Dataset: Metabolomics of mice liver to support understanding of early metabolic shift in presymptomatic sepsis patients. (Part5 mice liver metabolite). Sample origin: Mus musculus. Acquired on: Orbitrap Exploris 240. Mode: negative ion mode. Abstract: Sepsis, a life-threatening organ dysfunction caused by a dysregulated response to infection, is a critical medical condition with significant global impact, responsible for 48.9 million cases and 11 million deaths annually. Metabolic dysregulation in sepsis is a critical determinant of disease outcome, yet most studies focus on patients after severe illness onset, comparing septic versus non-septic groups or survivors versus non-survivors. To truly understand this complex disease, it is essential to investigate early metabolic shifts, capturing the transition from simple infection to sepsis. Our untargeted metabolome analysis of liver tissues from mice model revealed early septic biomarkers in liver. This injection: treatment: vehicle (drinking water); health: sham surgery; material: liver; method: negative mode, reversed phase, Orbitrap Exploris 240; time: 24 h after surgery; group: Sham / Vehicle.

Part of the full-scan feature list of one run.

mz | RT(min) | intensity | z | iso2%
159.869 | 1.97 | 7.6e4 | - | -
438.927 | 1.97 | 7.0e4 | - | -
437.919 | 1.97 | 6.8e4 | - | -
483.925 | 1.97 | 6.6e4 | 1 | 60
377.948 | 1.97 | 5.1e4 | - | -
178.880 | 1.97 | 4.8e4 | - | -
219.845 | 2.00 | 2.4e5 | - | -
257.819 | 2.00 | 1.1e5 | - | -
255.822 | 2.00 | 1.0e5 | - | -
265.851 | 2.00 | 5.3e4 | - | -
221.842 | 2.01 | 1.5e5 | - | -
209.834 | 2.02 | 1.6e5 | - | -
195.811 | 2.02 | 8.9e4 | - | -
265.890 | 2.02 | 7.8e4 | - | -
199.805 | 2.02 | 6.4e4 | - | -
165.844 | 2.02 | 6.1e4 | - | -
210.879 | 2.02 | 4.9e4 | - | -
230.843 | 2.02 | 4.8e4 | - | -
220.909 | 2.02 | 4.3e4 | - | -
163.847 | 2.04 | 2.0e5 | - | -
161.850 | 2.04 | 2.0e5 | - | -
129.936 | 2.04 | 1.8e5 | - | -
100.934 | 2.04 | 1.8e5 | - | -
187.874 | 2.04 | 1.6e5 | - | -
219.863 | 2.04 | 1.5e5 | - | -
199.899 | 2.04 | 1.3e5 | - | -
123.902 | 2.04 | 1.2e5 | - | -
197.808 | 2.04 | 1.2e5 | - | -
189.870 | 2.04 | 1.1e5 | - | -
129.867 | 2.04 | 1.1e5 | - | -
153.913 | 2.04 | 1.1e5 | - | -
238.875 | 2.04 | 9.5e4 | - | -
223.902 | 2.04 | 9.0e4 | - | -
173.926 | 2.04 | 8.3e4 | - | -
148.879 | 2.04 | 8.2e4 | - | -
213.873 | 2.04 | 8.2e4 | - | -
293.885 | 2.04 | 7.8e4 | - | -
144.923 | 2.04 | 7.5e4 | - | -
123.878 | 2.04 | 7.2e4 | - | -
133.907 | 2.04 | 7.2e4 | - | -
143.884 | 2.04 | 7.2e4 | - | -
228.846 | 2.04 | 6.6e4 | - | -
91.912 | 2.04 | 5.7e4 | - | -
275.919 | 2.04 | 5.7e4 | - | -
85.946 | 2.04 | 5.1e4 | - | -
221.947 | 2.04 | 4.4e4 | - | -
252.916 | 2.04 | 4.3e4 | - | -
145.881 | 2.04 | 4.2e4 | - | -
102.949 | 2.06 | 1.9e5 | - | -
249.055 | 2.06 | 1.1e5 | - | -
173.963 | 2.07 | 2.5e5 | - | -
244.968 | 2.07 | 1.9e5 | 1 | -
182.082 | 2.07 | 7.7e4 | - | -
241.974 | 2.07 | 7.1e4 | - | -
199.978 | 2.07 | 6.3e4 | - | -
174.041 | 2.07 | 6.1e4 | - | -
229.952 | 2.09 | 3.2e5 | 1 | 9
203.014 | 2.09 | 2.3e5 | - | -
183.947 | 2.09 | 1.6e5 | - | -
185.963 | 2.09 | 1.5e5 | - | -
227.973 | 2.09 | 1.5e5 | - | -
201.038 | 2.09 | 1.4e5 | - | -
155.952 | 2.09 | 1.2e5 | - | -
115.021 | 2.09 | 9.9e4 | - | -
214.897 | 2.09 | 9.7e4 | - | -
225.957 | 2.09 | 6.5e4 | - | -
267.944 | 2.09 | 6.3e4 | - | -
311.009 | 2.09 | 6.1e4 | - | -
263.008 | 2.09 | 5.3e4 | - | -
218.982 | 2.09 | 5.0e4 | - | -
455.948 | 2.09 | 4.3e4 | - | -
188.949 | 2.10 | 3.3e5 | - | -
187.978 | 2.10 | 2.6e5 | - | -
144.959 | 2.10 | 2.3e5 | - | -
221.012 | 2.10 | 2.0e5 | - | -
229.972 | 2.10 | 1.9e5 | - | -
180.917 | 2.10 | 1.7e5 | - | -
87.009 | 2.10 | 1.6e5 | - | -
376.926 | 2.10 | 1.4e5 | - | -
242.979 | 2.10 | 1.3e5 | - | -
375.918 | 2.10 | 1.2e5 | - | -
71.014 | 2.10 | 1.2e5 | - | -
464.943 | 2.10 | 1.1e5 | 1 | -
240.984 | 2.10 | 8.0e4 | - | -
189.957 | 2.10 | 6.7e4 | - | -
323.007 | 2.10 | 6.6e4 | - | -
133.014 | 2.10 | 6.5e4 | - | -
216.894 | 2.10 | 6.3e4 | - | -
306.936 | 2.10 | 5.9e4 | - | -
322.871 | 2.10 | 4.8e4 | - | -
196.957 | 2.10 | 4.5e4 | - | -
422.932 | 2.10 | 4.5e4 | - | -
411.895 | 2.10 | 4.5e4 | - | -
312.008 | 2.10 | 4.4e4 | - | -
228.937 | 2.10 | 4.3e4 | - | -
390.906 | 2.10 | 4.2e4 | - | -
346.880 | 2.11 | 1.9e5 | 1 | -
332.900 | 2.11 | 1.8e5 | 1 | 26
188.921 | 2.11 | 8.5e4 | - | -
535.830 | 2.11 | 6.4e4 | 1 | -
143.952 | 2.11 | 6.3e4 | - | -
420.916 | 2.12 | 1.3e5 | 1 | -
377.898 | 2.12 | 8.4e4 | 1 | 39
262.087 | 2.12 | 6.5e4 | - | -
410.887 | 2.12 | 5.4e4 | - | -
392.885 | 2.13 | 6.7e4 | 1 | -
367.869 | 2.13 | 6.6e4 | - | -
262.909 | 2.14 | 1.2e5 | - | -
260.909 | 2.14 | 8.7e4 | - | -
334.880 | 2.14 | 8.0e4 | - | -
259.910 | 2.14 | 7.3e4 | - | -
179.928 | 2.14 | 6.4e4 | - | -
339.838 | 2.14 | 5.0e4 | - | -
244.130 | 2.16 | 2.0e5 | 1 | -
223.918 | 2.16 | 1.5e5 | - | -
233.947 | 2.16 | 1.3e5 | - | -
256.911 | 2.16 | 7.5e4 | - | -
225.915 | 2.16 | 5.4e4 | - | -
264.912 | 2.16 | 5.3e4 | - | -
258.909 | 2.16 | 4.2e4 | - | -
537.809 | 2.16 | 4.2e4 | 1 | -
213.889 | 2.17 | 2.6e5 | - | -
201.957 | 2.17 | 2.3e5 | - | -
215.886 | 2.17 | 1.7e5 | - | -
157.968 | 2.17 | 1.3e5 | - | -
172.947 | 2.17 | 7.5e4 | - | -
99.926 | 2.17 | 7.3e4 | - | -
422.896 | 2.17 | 6.0e4 | - | -
228.099 | 2.17 | 5.1e4 | - | -
169.899 | 2.18 | 7.1e4 | - | -
341.984 | 2.21 | 9.1e4 | - | -
352.013 | 2.21 | 9.0e4 | - | -
379.877 | 2.21 | 7.7e4 | 1 | 37
362.042 | 2.21 | 7.3e4 | - | -
343.981 | 2.21 | 6.3e4 | - | -
173.093 | 2.21 | 6.2e4 | - | -
369.848 | 2.21 | 5.8e4 | - | -
102.933 | 2.22 | 6.5e4 | - | -
123.902 | 2.26 | 1.1e5 | - | -
102.933 | 2.30 | 6.7e4 | - | -
102.949 | 2.31 | 2.3e5 | - | -
148.044 | 2.33 | 2.3e5 | - | -
304.869 | 2.33 | 2.0e5 | - | -
272.909 | 2.33 | 1.6e5 | - | -
396.012 | 2.33 | 1.6e5 | - | -
282.938 | 2.33 | 1.5e5 | - | -
293.975 | 2.33 | 1.5e5 | - | -
451.905 | 2.33 | 1.3e5 | - | -
360.954 | 2.33 | 1.2e5 | - | -
274.906 | 2.33 | 1.2e5 | - | -
248.976 | 2.33 | 1.0e5 | - | -
197.808 | 2.33 | 9.2e4 | - | -
614.838 | 2.33 | 8.5e4 | 1 | -
274.859 | 2.33 | 7.8e4 | - | -
310.883 | 2.33 | 7.7e4 | - | -
336.993 | 2.33 | 7.6e4 | - | -
326.964 | 2.33 | 7.5e4 | - | -
308.885 | 2.33 | 7.4e4 | - | -
301.982 | 2.33 | 6.9e4 | - | -
283.946 | 2.33 | 6.8e4 | - | -
290.987 | 2.33 | 6.8e4 | - | -
256.955 | 2.33 | 5.9e4 | - | -
238.948 | 2.33 | 5.6e4 | - | -
406.959 | 2.33 | 5.5e4 | - | -
284.934 | 2.33 | 5.5e4 | - | -
350.925 | 2.33 | 5.5e4 | - | -
168.836 | 2.33 | 5.1e4 | - | -
213.918 | 2.33 | 4.7e4 | - | -
199.805 | 2.33 | 4.4e4 | - | -
338.972 | 2.33 | 4.2e4 | - | -
162.839 | 2.34 | 2.6e5 | - | -
157.872 | 2.34 | 1.8e5 | - | -
126.881 | 2.34 | 1.2e5 | - | -
128.878 | 2.34 | 7.8e4 | - | -
170.833 | 2.34 | 7.6e4 | - | -
195.811 | 2.34 | 7.4e4 | - | -
187.861 | 2.34 | 6.6e4 | - | -
339.838 | 2.34 | 5.4e4 | - | -
183.848 | 2.34 | 5.3e4 | - | -
295.903 | 2.39 | 8.5e4 | - | -
102.934 | 2.39 | 7.5e4 | - | -
305.932 | 2.39 | 7.2e4 | - | -
71.014 | 2.39 | 4.2e4 | - | -
100.934 | 2.41 | 3.3e5 | - | -
116.928 | 2.41 | 3.0e5 | - | -
115.004 | 2.41 | 8.1e4 | - | -
285.874 | 2.41 | 7.2e4 | - | -
235.076 | 2.41 | 7.0e4 | - | -
287.871 | 2.41 | 5.3e4 | - | -
119.907 | 2.41 | 5.3e4 | - | -
277.937 | 2.41 | 4.7e4 | - | -
258.182 | 2.48 | 1.6e5 | 1 | -
359.996 | 2.48 | 4.3e4 | - | -
111.020 | 2.50 | 2.9e5 | 1 | -
229.874 | 2.50 | 1.8e5 | - | -
265.851 | 2.51 | 4.3e4 | - | -
102.949 | 2.56 | 2.7e5 | - | -
656.715 | 2.56 | 7.8e4 | - | -
228.968 | 2.62 | 3.3e5 | - | -
218.939 | 2.62 | 3.0e5 | - | -
